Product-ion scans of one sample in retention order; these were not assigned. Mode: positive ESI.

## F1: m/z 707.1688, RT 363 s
707.170[100%]
691.480[2%]
669.094[2%]
591.404[2%]
448.121[2%]
447.131[2%]
431.084[4%]
430.089[2%]
373.163[2%]
373.100[2%]
372.092[2%]
371.101[7%]
357.069[4%]
356.066[1%]
355.071[5%]
344.021[2%]
298.772[2%]
291.017[2%]
287.162[1%]
223.062[2%]
184.070[2%]
171.137[1%]

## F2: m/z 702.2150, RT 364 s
559.508[27%]
446.109[18%]
445.118[100%]
430.086[19%]
429.094[70%]
373.084[35%]
372.102[40%]
371.100[46%]
361.025[20%]
359.035[17%]
358.057[27%]
357.067[34%]
356.068[43%]
355.072[98%]
341.013[28%]
300.067[17%]
299.062[24%]
297.082[62%]
286.012[19%]
281.049[32%]
225.052[17%]
223.061[38%]

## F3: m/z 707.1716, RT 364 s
707.169[100%]
676.466[3%]
670.705[3%]
649.484[3%]
593.377[3%]
569.058[3%]
505.273[2%]
480.846[2%]
449.122[3%]
446.119[4%]
418.718[2%]
374.086[3%]
358.064[3%]
357.067[4%]
343.016[4%]
297.067[2%]
283.055[2%]
281.049[2%]
267.024[2%]
223.060[3%]
216.919[2%]
150.049[2%]

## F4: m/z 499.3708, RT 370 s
499.373[100%]
497.508[10%]
497.343[10%]
483.428[10%]
461.179[10%]
443.391[10%]
416.768[13%]
357.867[10%]
343.969[11%]
332.902[9%]
326.773[9%]
323.000[9%]
255.247[13%]
249.144[11%]
192.953[10%]
158.961[9%]
133.977[9%]
124.084[11%]
123.078[9%]
115.966[12%]
113.096[17%]
90.978[11%]

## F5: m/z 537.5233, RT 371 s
499.365[6%]
489.808[4%]
300.307[15%]
299.306[37%]
283.279[18%]
282.277[100%]
281.294[26%]
254.247[3%]
82.944[4%]
80.946[4%]

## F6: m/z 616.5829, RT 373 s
616.578[100%]
614.372[22%]
612.717[19%]
588.692[25%]
560.513[36%]
559.508[75%]
559.448[19%]
443.312[27%]
416.238[27%]
409.751[22%]
358.270[18%]
341.184[21%]
310.129[22%]
303.904[24%]
293.093[23%]
289.945[19%]
274.136[23%]
269.939[20%]
252.874[22%]
231.983[22%]
204.968[32%]
144.996[19%]

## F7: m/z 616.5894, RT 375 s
616.589[100%]
613.450[45%]
599.461[37%]
570.904[36%]
558.007[36%]
539.999[74%]
447.383[40%]
433.705[49%]
396.074[36%]
357.060[38%]
334.950[45%]
298.868[38%]
287.941[44%]
284.906[39%]
246.922[51%]
227.924[38%]
223.883[46%]
214.988[43%]
203.246[37%]
196.866[36%]
139.915[39%]
107.967[38%]

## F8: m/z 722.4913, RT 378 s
686.436[28%]
685.433[100%]
664.453[3%]
663.446[21%]
662.238[4%]
627.379[3%]
609.406[3%]
607.398[8%]
585.523[4%]
583.512[3%]
552.345[9%]
551.331[7%]
495.267[10%]
439.216[3%]
364.263[9%]

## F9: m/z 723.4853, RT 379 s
687.447[4%]
686.440[35%]
685.437[100%]
685.358[5%]
664.455[4%]
663.455[12%]
608.397[3%]
607.391[8%]
496.262[3%]
495.262[4%]
361.277[4%]

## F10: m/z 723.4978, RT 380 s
687.440[6%]
686.440[29%]
685.437[100%]
664.455[5%]
663.453[12%]
608.397[3%]
607.383[5%]
551.326[4%]
495.264[5%]

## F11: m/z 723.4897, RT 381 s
687.440[8%]
686.440[34%]
685.436[100%]
664.459[8%]
663.452[15%]
607.392[4%]
552.335[3%]
551.332[5%]
495.260[3%]

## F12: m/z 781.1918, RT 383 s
781.186[68%]
778.537[16%]
640.456[6%]
612.968[8%]
607.389[7%]
593.486[6%]
528.869[6%]
484.251[8%]
441.092[11%]
393.829[10%]
387.288[6%]
373.713[9%]
336.240[7%]
305.877[7%]
268.869[7%]
247.168[9%]
227.021[6%]
198.857[6%]
184.072[100%]
173.129[8%]
114.071[6%]
85.067[8%]

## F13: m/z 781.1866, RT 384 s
781.188[100%]
779.538[3%]
778.545[4%]
745.450[3%]
633.412[4%]
468.987[3%]
447.128[4%]
445.121[4%]
430.083[3%]
373.102[9%]
372.101[3%]
371.105[6%]
356.070[8%]
355.067[5%]
341.023[3%]
306.018[4%]
300.809[4%]
299.062[4%]
278.797[3%]
250.963[4%]
223.073[4%]
184.071[41%]

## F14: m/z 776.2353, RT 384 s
731.499[26%]
504.707[19%]
503.107[50%]
446.110[26%]
445.120[41%]
431.100[22%]
429.087[48%]
390.277[22%]
372.103[35%]
371.099[100%]
359.020[64%]
357.064[40%]
356.070[30%]
355.070[88%]
341.014[54%]
329.127[25%]
299.057[78%]
281.050[25%]
266.996[39%]
224.063[20%]
223.063[33%]
184.074[41%]

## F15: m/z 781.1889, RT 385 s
781.190[100%]
778.550[4%]
608.417[3%]
447.118[4%]
445.119[5%]
373.098[7%]
372.096[7%]
371.096[10%]
359.065[5%]
357.064[5%]
356.069[5%]
355.069[6%]
343.019[4%]
299.090[3%]
297.083[3%]
281.047[4%]
223.066[3%]
185.074[3%]
184.072[30%]
183.782[3%]
149.037[3%]
124.087[4%]

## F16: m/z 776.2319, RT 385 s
776.239[18%]
774.533[23%]
773.548[27%]
503.098[16%]
445.120[26%]
430.092[24%]
429.091[39%]
387.282[19%]
372.091[25%]
371.098[98%]
356.062[17%]
355.070[100%]
341.016[21%]
299.062[30%]
297.077[27%]
285.010[21%]
281.050[35%]
266.996[24%]
225.039[23%]
223.068[31%]
185.078[21%]
184.071[53%]

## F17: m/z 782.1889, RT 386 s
782.189[100%]
780.552[26%]
780.482[5%]
779.631[5%]
778.545[4%]
607.385[4%]
551.337[5%]
448.104[4%]
446.133[4%]
439.194[4%]
431.081[4%]
374.097[5%]
373.103[4%]
372.099[7%]
358.063[4%]
357.064[6%]
354.917[4%]
340.875[4%]
302.078[3%]
299.055[3%]
184.071[31%]
82.945[3%]

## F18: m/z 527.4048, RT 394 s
527.403[100%]
525.426[11%]
525.373[9%]
524.214[7%]
507.408[7%]
489.325[7%]
485.801[7%]
482.254[7%]
449.815[10%]
342.778[8%]
326.852[7%]
298.072[8%]
237.907[10%]
233.058[8%]
209.898[7%]
208.911[8%]
197.153[7%]
191.908[9%]
190.898[17%]
187.995[9%]
149.016[7%]
80.946[7%]

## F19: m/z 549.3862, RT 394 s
549.387[100%]
547.474[19%]
547.412[55%]
547.297[34%]
368.991[40%]
360.198[31%]
340.780[36%]
324.183[36%]
323.848[34%]
307.140[33%]
256.817[43%]
251.262[37%]
240.913[37%]
216.911[30%]
206.885[48%]
197.923[29%]
165.909[37%]
150.993[42%]
107.967[24%]
80.943[49%]

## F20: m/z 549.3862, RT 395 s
549.382[100%]
547.379[16%]
546.491[25%]
546.419[23%]
517.466[13%]
512.004[30%]
501.144[12%]
454.722[18%]
435.000[19%]
422.776[24%]
399.114[16%]
375.202[12%]
354.760[14%]
342.776[14%]
323.153[24%]
298.349[16%]
240.971[19%]
222.839[21%]
220.853[23%]
217.192[16%]
129.976[16%]
90.973[17%]

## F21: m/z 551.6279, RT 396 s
551.631[100%]
549.381[13%]
529.118[9%]
499.428[8%]
490.229[6%]
484.449[5%]
446.368[8%]
387.178[9%]
383.334[7%]
378.843[6%]
361.311[9%]
299.352[9%]
299.303[10%]
298.347[13%]
256.831[7%]
251.083[10%]
228.880[6%]
192.062[8%]
187.897[8%]
123.043[6%]
104.988[9%]
80.949[6%]

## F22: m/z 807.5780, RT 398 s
807.579[30%]
805.535[15%]
805.478[7%]
745.488[8%]
622.500[9%]
579.007[7%]
405.728[9%]
360.767[9%]
346.969[9%]
339.282[7%]
327.230[8%]
302.799[7%]
269.812[7%]
256.816[7%]
225.876[7%]
217.043[7%]
190.897[7%]
185.076[7%]
184.072[100%]
184.049[9%]
158.968[7%]
87.098[8%]

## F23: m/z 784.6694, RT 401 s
782.685[12%]
782.595[11%]
780.549[12%]
766.644[20%]
682.582[11%]
621.438[12%]
614.990[12%]
604.601[11%]
568.728[12%]
446.874[12%]
411.760[11%]
394.139[11%]
341.176[11%]
312.301[11%]
264.270[23%]
233.910[10%]
206.896[11%]
185.076[12%]
184.070[100%]
129.988[12%]
128.949[11%]
101.066[16%]

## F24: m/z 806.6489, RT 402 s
804.570[7%]
803.547[13%]
792.667[12%]
635.450[10%]
631.622[9%]
621.479[9%]
600.506[7%]
506.256[7%]
480.751[8%]
475.165[7%]
460.969[7%]
409.372[11%]
359.181[8%]
342.776[7%]
306.953[7%]
245.024[8%]
228.874[9%]
189.034[8%]
185.120[9%]
185.068[8%]
184.230[7%]
184.073[100%]

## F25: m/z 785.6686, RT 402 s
783.570[19%]
782.784[10%]
782.578[33%]
768.656[12%]
767.667[29%]
766.664[26%]
649.521[14%]
538.989[11%]
452.069[12%]
444.345[13%]
309.166[12%]
283.840[10%]
280.909[11%]
266.277[19%]
265.263[12%]
264.266[44%]
254.990[14%]
218.976[10%]
206.887[10%]
190.901[11%]
184.072[100%]
149.007[15%]

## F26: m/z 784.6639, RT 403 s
782.574[47%]
782.530[13%]
781.570[11%]
767.656[20%]
766.767[9%]
766.660[31%]
641.488[9%]
624.326[9%]
605.603[11%]
604.609[22%]
592.893[10%]
586.590[14%]
493.666[11%]
409.883[9%]
264.268[28%]
258.826[11%]
257.108[9%]
250.249[9%]
213.128[9%]
213.059[11%]
184.071[100%]
116.919[9%]

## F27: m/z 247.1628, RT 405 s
165.110[7%]
163.965[3%]
148.085[10%]
132.987[7%]
124.086[100%]
124.013[6%]
107.955[6%]
80.947[7%]

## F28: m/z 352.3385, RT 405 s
352.338[53%]
349.176[6%]
330.326[21%]
329.323[100%]
301.285[7%]
259.252[7%]
239.100[6%]
231.222[8%]
226.210[8%]
203.177[7%]
189.169[7%]
153.157[8%]
145.104[19%]
127.143[6%]
127.098[7%]
114.083[8%]
111.118[8%]
99.061[12%]
91.058[13%]
81.072[6%]
77.043[6%]
75.027[15%]

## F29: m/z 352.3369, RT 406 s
352.336[29%]
335.209[7%]
330.322[32%]
329.322[100%]
327.313[5%]
311.323[6%]
309.303[7%]
245.229[7%]
231.223[15%]
221.197[7%]
216.923[5%]
213.209[8%]
203.181[6%]
181.076[6%]
145.104[16%]
139.147[7%]
105.072[10%]
99.062[11%]
87.063[14%]
80.949[7%]
76.026[6%]
75.027[20%]

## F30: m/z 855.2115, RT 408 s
855.206[100%]
817.219[11%]
771.547[11%]
447.119[15%]
446.121[15%]
445.133[21%]
433.074[10%]
430.102[10%]
429.093[11%]
371.099[36%]
360.029[10%]
359.027[11%]
357.070[25%]
356.069[37%]
355.074[10%]
343.023[10%]
341.024[11%]
299.065[9%]
285.995[10%]
283.053[9%]
257.961[13%]
137.055[10%]

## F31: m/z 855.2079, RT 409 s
855.209[100%]
853.254[7%]
848.673[6%]
574.901[6%]
563.404[10%]
447.127[10%]
446.124[6%]
445.125[6%]
431.083[9%]
375.075[6%]
373.093[12%]
372.099[7%]
371.098[13%]
357.072[6%]
356.078[13%]
355.070[28%]
300.070[10%]
297.082[7%]
283.046[10%]
281.053[7%]
267.995[8%]
151.047[8%]

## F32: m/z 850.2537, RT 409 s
815.214[22%]
445.152[12%]
445.116[44%]
430.096[13%]
429.092[14%]
391.792[14%]
372.097[38%]
371.099[45%]
359.028[18%]
356.075[19%]
355.068[100%]
344.979[17%]
341.018[21%]
302.072[18%]
299.060[31%]
297.043[13%]
285.004[16%]
282.056[14%]
281.048[55%]
269.008[20%]
159.137[13%]
149.112[12%]

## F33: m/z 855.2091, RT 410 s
855.208[100%]
851.537[8%]
687.590[7%]
490.964[7%]
446.117[7%]
445.130[17%]
431.092[13%]
429.088[7%]
374.090[10%]
373.099[20%]
371.103[16%]
359.021[10%]
358.069[8%]
357.067[27%]
356.071[12%]
355.069[10%]
342.018[6%]
299.067[10%]
284.819[6%]
267.994[7%]
266.995[7%]
257.931[8%]

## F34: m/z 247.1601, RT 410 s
247.163[6%]
206.137[9%]
148.079[5%]
125.089[19%]
124.085[100%]
80.948[5%]

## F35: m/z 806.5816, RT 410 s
806.574[75%]
804.543[35%]
804.155[11%]
802.532[9%]
768.934[10%]
757.009[11%]
642.498[11%]
631.612[12%]
622.496[11%]
518.874[12%]
473.850[12%]
471.085[11%]
470.823[12%]
342.873[9%]
269.835[9%]
247.852[10%]
198.854[9%]
196.860[9%]
184.072[100%]
175.064[9%]
156.994[9%]
99.041[10%]

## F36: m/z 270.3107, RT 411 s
254.250[58%]
245.086[94%]
211.101[82%]
188.225[82%]
186.224[61%]
136.046[100%]
80.949[100%]

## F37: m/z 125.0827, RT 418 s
125.085[97%]
83.061[100%]

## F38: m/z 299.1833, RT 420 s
299.183[100%]
297.283[7%]
263.145[6%]
242.847[6%]
129.985[10%]

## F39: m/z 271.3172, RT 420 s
271.317[100%]
256.266[18%]
254.244[53%]
190.903[27%]
186.226[48%]

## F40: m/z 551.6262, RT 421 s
551.632[100%]
454.228[7%]
421.267[6%]
400.829[9%]
376.924[6%]
364.982[7%]
358.259[7%]
355.280[6%]
318.783[6%]
307.157[6%]
304.880[6%]
298.347[13%]
296.291[6%]
280.803[7%]
256.820[8%]
216.931[6%]
211.812[6%]
196.860[6%]
161.131[6%]
158.962[12%]
135.115[7%]
80.948[20%]

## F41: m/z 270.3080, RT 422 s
213.115[27%]
189.996[18%]
187.948[23%]
186.217[100%]
154.027[18%]
140.930[21%]
135.002[27%]

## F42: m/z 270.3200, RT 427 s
212.097[100%]
202.877[65%]
166.129[59%]

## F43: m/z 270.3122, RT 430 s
270.313[100%]
243.011[6%]
230.149[8%]
213.164[7%]
189.119[8%]
187.235[8%]
186.215[7%]
134.998[4%]

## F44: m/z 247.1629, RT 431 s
235.885[5%]
221.109[4%]
213.008[4%]
206.142[5%]
189.105[3%]
163.961[3%]
148.085[11%]
132.083[3%]
125.084[11%]
124.085[100%]
80.948[20%]

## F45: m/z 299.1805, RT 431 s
299.181[100%]
271.081[8%]
223.151[6%]
162.053[10%]
80.949[9%]

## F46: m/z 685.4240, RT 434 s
575.048[70%]
569.382[77%]
560.511[70%]
514.942[64%]
497.323[72%]
488.878[68%]
473.055[66%]
422.874[92%]
416.911[72%]
382.082[74%]
353.279[72%]
311.296[64%]
275.124[79%]
268.839[72%]
245.962[87%]
226.950[96%]
224.865[92%]
216.921[96%]
206.894[68%]
197.077[100%]
158.959[70%]
90.975[79%]

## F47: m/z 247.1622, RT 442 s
247.164[22%]
232.862[8%]
208.143[4%]
189.116[11%]
165.111[9%]
149.090[7%]
148.085[5%]
125.089[13%]
124.086[100%]
120.079[5%]

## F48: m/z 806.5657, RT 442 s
806.575[64%]
804.532[27%]
803.689[11%]
759.929[10%]
636.627[14%]
621.483[10%]
569.380[10%]
430.998[13%]
417.791[11%]
374.988[9%]
369.244[9%]
348.994[13%]
321.086[9%]
294.934[11%]
257.094[11%]
251.086[11%]
186.071[10%]
185.071[24%]
184.071[100%]
146.980[21%]
106.895[11%]
80.947[11%]

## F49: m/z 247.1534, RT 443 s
236.891[4%]
192.870[3%]
189.109[8%]
165.110[12%]
148.081[11%]
144.005[4%]
143.926[3%]
125.087[4%]
124.085[100%]

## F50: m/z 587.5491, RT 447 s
587.552[100%]
585.433[8%]
519.271[8%]
505.006[5%]
427.926[5%]
399.824[7%]
390.800[6%]
384.858[6%]
323.889[10%]
299.822[8%]
270.131[8%]
253.148[7%]
230.959[5%]
227.956[6%]
218.933[8%]
214.963[6%]
208.883[7%]
200.947[5%]
194.953[6%]
180.890[8%]
122.057[10%]
90.976[13%]

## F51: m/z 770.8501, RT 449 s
768.689[7%]
768.549[8%]
653.850[6%]
644.796[6%]
628.541[10%]
627.538[27%]
590.750[9%]
566.881[21%]
498.894[22%]
446.816[9%]
430.913[27%]
382.856[7%]
368.767[6%]
362.919[13%]
341.306[12%]
295.127[6%]
266.819[7%]
237.906[7%]
226.950[100%]
216.917[7%]
184.887[7%]
158.960[37%]

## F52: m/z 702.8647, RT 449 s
681.943[9%]
637.349[8%]
569.370[8%]
566.891[8%]
566.316[10%]
498.912[12%]
496.813[8%]
439.354[14%]
431.906[14%]
430.915[46%]
430.808[9%]
362.927[42%]
362.890[8%]
362.847[8%]
294.862[9%]
266.284[10%]
228.957[8%]
226.951[100%]
205.105[10%]
184.892[10%]
184.067[24%]
158.965[33%]

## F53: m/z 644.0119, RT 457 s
644.014[100%]
614.682[6%]
590.167[4%]
587.424[5%]
583.124[12%]
576.677[4%]
560.755[7%]
548.722[4%]
498.776[5%]
396.741[7%]
369.675[5%]
336.936[6%]
318.878[5%]
308.956[5%]
290.861[9%]
252.972[5%]
250.926[6%]
240.841[7%]
227.809[7%]

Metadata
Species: Homo sapiens
Mass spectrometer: maXis
Preparation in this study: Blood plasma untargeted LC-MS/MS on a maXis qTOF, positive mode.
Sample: clinical group: after antibiotics; material: blood plasma; time: 120 min after dosing; treatment: probe drugs (omeprazole, dextromethorphan, caffeine, midazolam); method: LC-MS/MS positive mode maXis
Title: INN - Drug Metabolism Blood
Keywords: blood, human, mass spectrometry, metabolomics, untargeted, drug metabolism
